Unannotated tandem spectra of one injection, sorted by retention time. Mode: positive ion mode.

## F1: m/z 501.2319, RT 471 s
[136.9310 92], [164.9631 346], [172.9529 91], [182.9727 103], [190.9649 163], [200.9843 373], [218.9932 999], [219.9878 125], [226.9963 105], [228.9784 225], [238.9992 93], [241.0174 104], [242.9943 120], [257.0099 422], [318.1819 93], [319.1942 288], [327.2860 224], [337.2024 907], [338.2091 172], [415.2528 117], [427.1956 141], [433.2617 108], [445.2002 141], [473.1924 288], [474.2006 89], [481.3261 108], [483.2160 105], [499.3644 254]

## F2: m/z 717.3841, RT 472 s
[121.0993 22], [135.1229 26], [147.1182 17], [163.1511 17], [174.9902 18], [177.0114 17], [185.0521 16], [243.0858 24], [249.1109 143], [250.1159 18], [251.1220 21], [259.2040 21], [275.1276 21], [281.1714 40], [283.1721 22], [307.2221 25], [333.2493 19], [337.2654 21], [441.1750 74], [467.1205 19], [467.1898 61], [469.2004 29], [491.2638 351], [492.2626 77], [519.3140 16], [555.3215 18], [715.4308 32], [717.3801 999]

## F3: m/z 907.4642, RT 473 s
[148.9960 83], [155.0700 74], [163.1156 44], [173.0838 61], [183.0438 222], [227.1255 43], [257.1442 49], [283.1719 46], [307.1334 44], [313.2663 44], [337.2699 152], [447.2614 46], [464.2092 45], [484.2327 44], [485.2685 73], [486.2814 70], [487.2538 45], [488.2786 44], [622.0361 74], [629.2290 79], [681.3380 167], [681.4138 54], [682.3413 54], [696.3197 46], [700.3452 53], [745.4075 44], [905.4434 70], [907.4658 999]

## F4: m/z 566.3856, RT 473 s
[135.1165 33], [146.0613 67], [165.0903 999], [166.0940 118], [191.1065 38], [204.1133 42], [205.1224 84], [219.1435 33], [426.3441 38], [427.3546 134], [428.3571 88]

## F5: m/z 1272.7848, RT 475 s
[113.0652 33], [131.0444 28], [155.0667 67], [159.0635 28], [161.0789 27], [201.0994 34], [217.0715 28], [217.1076 36], [239.2349 56], [249.1379 41], [255.2113 89], [257.2244 27], [273.2186 55], [383.2747 49], [398.3386 59], [399.3321 37], [401.2912 191], [416.3530 204], [417.3519 37], [418.3624 30], [471.2536 38], [501.2234 48], [735.3798 32], [816.6329 59], [817.6335 30], [818.6187 31], [872.0648 32], [1272.7737 999]

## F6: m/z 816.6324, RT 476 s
[95.0866 23], [114.0896 45], [145.0468 31], [147.1183 31], [159.1175 27], [161.1337 40], [162.1406 22], [173.1360 24], [239.2382 112], [240.2389 22], [255.2114 287], [256.2178 34], [291.2010 21], [373.1684 22], [381.3271 22], [398.3311 20], [401.2898 62], [416.3618 21], [442.1832 24], [470.2689 22], [477.2244 20], [517.1859 24], [674.4603 21], [674.5142 32], [798.6283 79], [799.6173 39], [800.6208 23], [816.6413 999]

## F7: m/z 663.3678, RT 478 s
[83.0454 42], [119.0847 43], [135.1199 72], [181.0301 46], [181.1143 36], [194.0211 45], [195.0894 38], [199.1398 41], [205.8994 36], [211.1110 35], [214.1689 34], [229.1476 45], [260.0805 34], [295.1093 35], [307.2251 91], [335.2432 43], [357.2280 35], [357.2509 36], [400.3530 42], [413.1766 113], [416.3452 41], [471.2031 37], [491.2628 295], [492.2512 41], [621.9958 34], [622.0335 97], [661.3616 39], [663.3676 999]

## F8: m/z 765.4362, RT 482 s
[121.1051 21], [150.0361 20], [253.1339 21], [297.1705 73], [307.2179 20], [335.1785 20], [353.1960 20], [358.2367 27], [381.1501 21], [407.9465 27], [424.1806 20], [470.2820 25], [481.2159 20], [485.2664 23], [486.2756 49], [491.2706 232], [492.2534 49], [515.2496 60], [516.2678 25], [519.3268 22], [543.3986 21], [590.4227 20], [595.4673 22], [663.3743 96], [664.3784 42], [762.4288 26], [763.4241 69], [765.4378 999]

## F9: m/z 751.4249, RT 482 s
[86.0974 35], [100.0801 38], [129.0549 43], [135.1109 38], [137.0588 38], [151.0745 49], [161.0681 38], [228.9691 35], [255.1129 47], [305.1184 38], [313.2126 37], [337.2505 34], [343.0901 36], [345.0515 36], [385.1448 34], [425.2400 36], [437.2369 35], [449.0140 35], [455.3158 33], [473.1985 301], [474.1188 45], [474.2028 49], [519.2986 112], [520.3175 74], [692.4213 38], [748.4324 38], [749.4453 41], [751.4197 999]

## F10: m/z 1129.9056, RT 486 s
[149.1335 39], [195.1383 38], [323.2751 47], [341.2839 138], [342.2868 35], [359.2938 999], [360.2968 276], [361.2991 32]

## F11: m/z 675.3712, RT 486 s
[119.0850 54], [121.1003 66], [123.0814 52], [125.0918 49], [127.0389 50], [149.1367 41], [163.1091 43], [173.1291 46], [215.1793 55], [227.1326 70], [237.1032 40], [243.0785 38], [307.2263 113], [309.1731 39], [353.1592 38], [369.2596 42], [387.2677 43], [391.1812 49], [425.1871 153], [433.2513 51], [491.2051 42], [491.2562 307], [492.2561 80], [497.3257 56], [515.3585 49], [659.3795 42], [673.4338 80], [675.3702 999]

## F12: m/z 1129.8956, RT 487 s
[195.1373 38], [249.1838 32], [323.2721 48], [341.2824 147], [342.2860 36], [359.2928 999], [360.2963 251], [361.2998 31]

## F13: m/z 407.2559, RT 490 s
[113.0005 741], [113.9984 51], [122.1016 51], [130.0792 58], [135.1146 54], [149.0425 50], [149.0944 65], [153.0957 51], [167.0527 96], [169.0264 999], [171.0321 53], [175.0249 56], [182.0358 54], [190.0778 47], [216.1233 61], [223.0586 62], [224.0687 141], [225.0393 225], [226.0287 59], [227.0188 47], [233.0137 65], [266.9863 50], [268.0410 58], [299.0641 131], [300.0791 76], [313.0944 52], [337.2009 61], [352.1600 53]

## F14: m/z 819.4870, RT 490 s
[127.0468 43], [149.1281 51], [155.0692 41], [223.1869 34], [274.1801 40], [275.2007 44], [292.1978 36], [303.1994 36], [323.1784 73], [335.2570 41], [364.2693 41], [409.1683 34], [425.3451 51], [442.3221 35], [445.0273 62], [447.2492 61], [491.2637 35], [508.2648 44], [519.2918 92], [522.2354 46], [541.2581 144], [623.4433 42], [641.4449 37], [816.4532 84], [817.4716 130], [819.4820 999]

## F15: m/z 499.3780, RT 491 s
[98.9808 60], [100.0415 51], [112.0522 52], [169.0325 52], [172.9477 52], [190.9657 76], [193.0860 53], [226.1308 60], [236.1610 133], [237.1615 57], [241.1619 53], [301.3023 60], [337.2051 72], [397.2539 80], [405.2217 65], [407.1685 94], [415.2477 58], [433.1868 64], [433.2604 86], [451.2796 196], [459.2181 58], [464.2481 54], [469.3685 278], [470.3741 83], [484.4008 55], [496.3442 52], [497.3715 82], [499.3752 999]

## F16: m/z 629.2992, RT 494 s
[97.0986 33], [145.0667 31], [161.0941 35], [181.1193 31], [186.0940 33], [186.9949 32], [193.1033 42], [207.1252 38], [223.0817 33], [229.1186 35], [237.1534 30], [255.1661 32], [270.9937 37], [285.1278 31], [297.1791 34], [335.2666 42], [337.1033 41], [345.0349 31], [345.2265 41], [367.2368 30], [571.3058 33], [627.2631 39], [627.3082 35], [629.2940 999]

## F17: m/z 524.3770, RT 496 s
[104.1074 49], [109.1010 49], [111.0799 50], [123.1167 66], [125.0012 83], [125.0977 45], [136.1232 39], [149.0974 38], [163.1517 39], [165.0899 86], [177.0955 46], [184.0729 999], [187.1489 59], [191.1080 52], [233.1617 43], [239.9424 39], [240.1311 43], [245.0046 44], [245.9382 43], [247.9346 107], [260.0697 39], [261.2152 47], [265.1387 44], [285.9509 45], [337.2154 58], [341.3029 203], [370.1478 41], [427.3545 40]

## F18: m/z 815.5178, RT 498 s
[153.0844 51], [155.0643 49], [181.1057 55], [196.0613 66], [201.1133 60], [255.2192 53], [295.1624 69], [309.2395 49], [311.1013 58], [337.2064 78], [338.1419 53], [369.1827 81], [385.1810 49], [408.2701 50], [420.2584 49], [469.2503 57], [479.3297 52], [491.2606 49], [519.2888 59], [541.2624 56], [552.5300 118], [553.5301 53], [622.0296 60], [623.2874 51], [678.2553 58], [754.4853 57], [813.4316 61], [815.5118 999]

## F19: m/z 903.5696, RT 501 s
[165.0942 25], [177.1226 35], [224.9890 25], [233.0910 41], [254.1396 24], [263.0999 26], [321.1440 30], [333.1495 24], [401.2555 26], [404.1628 25], [415.1148 27], [455.3162 25], [464.2310 32], [469.2366 40], [471.3600 44], [472.3749 35], [491.2649 42], [504.2713 26], [521.1877 28], [525.2385 30], [526.2722 25], [530.2829 30], [622.0260 27], [623.2843 29], [738.1248 26], [825.3749 25], [903.5632 999]

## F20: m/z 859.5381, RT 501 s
[97.0681 22], [134.0900 26], [144.0516 23], [145.1067 23], [171.0309 24], [265.0062 22], [274.2254 28], [415.3181 25], [499.2542 23], [517.3779 23], [607.4610 22], [622.0159 34], [623.3010 22], [768.5067 24], [801.4955 22], [811.4595 21], [857.6005 25], [859.5353 999]

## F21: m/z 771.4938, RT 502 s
[109.1048 29], [155.0704 42], [161.0873 41], [184.0740 40], [207.0660 32], [256.0808 28], [267.1215 37], [296.2445 29], [303.0848 29], [305.1910 30], [319.1251 29], [336.1737 34], [349.1696 30], [351.2680 36], [352.1265 31], [371.6619 34], [397.2688 130], [398.2789 29], [403.3486 29], [408.9843 31], [419.1459 29], [432.3232 29], [471.3429 31], [555.3737 33], [622.0399 29], [768.4514 40], [769.5522 40], [771.4858 999]

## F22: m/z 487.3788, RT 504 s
[103.0381 26], [119.0900 26], [123.0436 40], [135.1226 28], [148.9957 31], [163.1153 29], [181.1074 35], [200.9847 26], [216.0761 28], [223.0306 30], [224.1761 26], [280.1133 31], [314.1049 29], [333.1497 30], [343.3185 26], [352.2430 31], [368.1601 27], [406.1846 30], [413.2257 37], [418.2516 28], [421.2050 41], [424.2094 29], [431.2505 79], [434.2802 38], [449.2554 330], [470.2061 40], [485.3600 58], [487.3757 999]

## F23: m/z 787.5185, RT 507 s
[184.0690 46], [219.1697 33], [413.2342 93], [431.2438 251], [432.2521 73], [433.2574 35], [449.2578 541], [450.2596 167], [727.4602 44], [785.4650 999], [787.5139 434]

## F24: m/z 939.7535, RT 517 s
[339.2204 157], [357.2308 481], [358.2341 91], [375.2407 140], [639.4847 999], [640.4885 391], [641.4910 80]

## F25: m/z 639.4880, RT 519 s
[321.2090 95], [339.2194 775], [340.2222 162], [357.2305 999], [358.2347 170], [375.1987 30], [375.2401 225], [376.2431 43], [579.2654 35], [639.4854 93]

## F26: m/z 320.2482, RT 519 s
[81.0719 370], [84.9607 999], [87.0818 399], [96.0837 314], [107.0926 431], [109.1019 359], [110.9721 334], [118.0742 387], [127.0380 354], [135.1207 359], [139.1091 391], [148.1264 487], [149.1391 314], [150.9934 503], [163.1142 322], [170.1014 322], [181.1644 330], [203.0619 322], [231.0917 411], [241.1183 455], [265.2540 459], [309.1739 379]

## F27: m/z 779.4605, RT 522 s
[173.1007 132], [185.0457 175], [193.1697 159], [211.0915 137], [221.9174 151], [243.0907 145], [245.0884 129], [257.0176 184], [275.1638 131], [283.1541 171], [284.1491 176], [330.1612 143], [389.1723 159], [419.1685 128], [421.2001 171], [449.1967 145], [450.1984 164], [477.2309 973], [479.2952 134], [483.2252 198], [496.2449 171], [501.2280 441], [519.2864 999], [520.3006 221], [528.3740 132], [663.3735 482], [675.4789 139], [711.2401 137]

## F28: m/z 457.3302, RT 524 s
[97.0309 43], [109.1043 56], [119.0870 39], [133.9835 37], [147.1212 46], [149.0951 61], [149.1373 40], [155.0083 75], [157.0992 36], [159.1185 50], [161.1299 53], [165.0930 144], [183.0343 70], [189.0047 36], [200.9755 37], [205.1277 44], [215.1763 36], [217.1262 35], [218.9959 101], [271.2060 50], [313.2671 79], [314.2754 35], [321.2040 62], [321.2790 124], [322.2722 51], [333.1861 35], [455.3123 61], [457.3280 999]

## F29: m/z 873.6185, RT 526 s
[93.0698 33], [98.9895 37], [155.0097 46], [183.0147 51], [183.0412 859], [185.0495 47], [201.0535 157], [203.1858 53], [204.1485 37], [239.2413 33], [281.2209 33], [287.1522 38], [313.2734 999], [314.0549 33], [314.2765 82], [315.2701 38], [399.3240 46], [406.2077 36], [417.3270 95], [418.3327 64], [421.2312 46], [421.2662 100], [437.1876 37], [448.2260 36], [457.3288 53], [459.1563 36], [519.2902 44], [870.5716 61]

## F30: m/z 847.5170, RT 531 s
[121.0995 20], [155.0702 21], [199.0990 20], [243.2247 23], [259.1277 29], [265.1463 21], [267.1648 23], [301.1480 30], [311.1693 22], [313.2793 70], [335.2397 27], [360.2402 23], [375.1992 25], [467.3646 22], [478.3391 20], [519.2404 21], [519.2938 167], [520.2984 31], [521.3016 23], [529.1139 20], [529.3900 23], [547.3972 20], [569.2933 118], [570.2934 27], [667.4370 21], [844.4933 38], [845.4977 53], [847.5173 999]

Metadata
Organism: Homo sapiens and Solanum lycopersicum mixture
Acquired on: maXis
Serum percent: 0
Material: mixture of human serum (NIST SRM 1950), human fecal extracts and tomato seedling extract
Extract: 70/30 methanol/water, SPE Oasis HLB
Study: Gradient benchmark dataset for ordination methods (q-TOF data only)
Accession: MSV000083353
